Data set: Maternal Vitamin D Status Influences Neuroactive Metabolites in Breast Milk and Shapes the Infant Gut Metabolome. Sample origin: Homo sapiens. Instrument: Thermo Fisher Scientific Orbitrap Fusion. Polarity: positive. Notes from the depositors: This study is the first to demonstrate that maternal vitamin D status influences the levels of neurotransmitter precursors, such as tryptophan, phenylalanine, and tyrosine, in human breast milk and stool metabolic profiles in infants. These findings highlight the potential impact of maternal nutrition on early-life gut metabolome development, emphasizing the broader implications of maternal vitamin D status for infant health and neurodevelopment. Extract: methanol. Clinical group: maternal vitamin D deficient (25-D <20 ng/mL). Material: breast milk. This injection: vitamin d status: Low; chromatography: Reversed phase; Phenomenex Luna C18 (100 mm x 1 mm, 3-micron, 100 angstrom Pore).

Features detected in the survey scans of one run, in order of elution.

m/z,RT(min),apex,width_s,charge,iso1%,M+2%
343.1104,2.23,1.7e4,10,-,-,-
201.0230,2.23,1.5e4,21,-,-,-
325.1009,2.23,1.5e4,12,-,-,-
393.2973,2.23,1.4e4,24,-,-,-
427.1368,2.23,1.3e4,14,-,-,-
437.0610,2.23,1.3e4,21,-,-,-
414.0451,2.23,1.2e4,19,-,-,-
145.0971,2.23,1.1e4,25,-,-,-
126.9716,2.25,1.2e4,20,-,-,-
397.0423,2.26,2.0e4,24,-,-,-
293.5675,2.26,1.8e4,20,-,-,-
127.9794,2.26,1.8e4,21,-,-,-
511.1628,2.26,1.5e4,32,-,-,-
104.9634,2.26,1.4e4,24,-,-,-
445.1095,2.26,1.4e4,19,-,-,-
303.2169,2.26,5.3e4,29,-,-,-
181.0709,2.26,4.9e4,15,-,-,-
163.9767,2.26,3.4e4,23,-,-,-
444.6138,2.26,1.8e4,22,-,-,-
588.0973,2.26,1.4e4,17,-,-,-
490.1845,2.27,4.2e4,18,-,-,-
625.6762,2.27,1.2e4,13,-,-,-
154.9903,2.29,1.4e4,29,-,-,-
522.2022,2.29,1.3e4,21,-,-,-
146.9613,2.29,1.3e4,27,-,-,-
128.9508,2.30,4.0e4,27,-,-,-
251.0761,2.30,1.3e4,6,-,-,-
369.3192,2.31,1.4e4,9,-,-,-
131.0703,2.32,1.3e4,417,-,-,-
292.5673,2.33,1.5e4,21,-,-,-
273.0542,2.33,1.4e4,24,-,-,-
132.9583,2.34,2.1e4,25,-,-,-
264.0678,2.34,1.4e4,22,-,-,-
149.9610,2.34,2.4e4,25,-,-,-
371.3665,2.34,2.2e4,13,-,-,-
114.9716,2.34,2.0e4,30,-,-,-
150.9688,2.34,1.4e4,27,-,-,-
140.9957,2.34,1.3e4,27,-,-,-
177.9560,2.36,2.0e4,26,-,-,-
371.2927,2.37,2.9e4,18,-,-,-
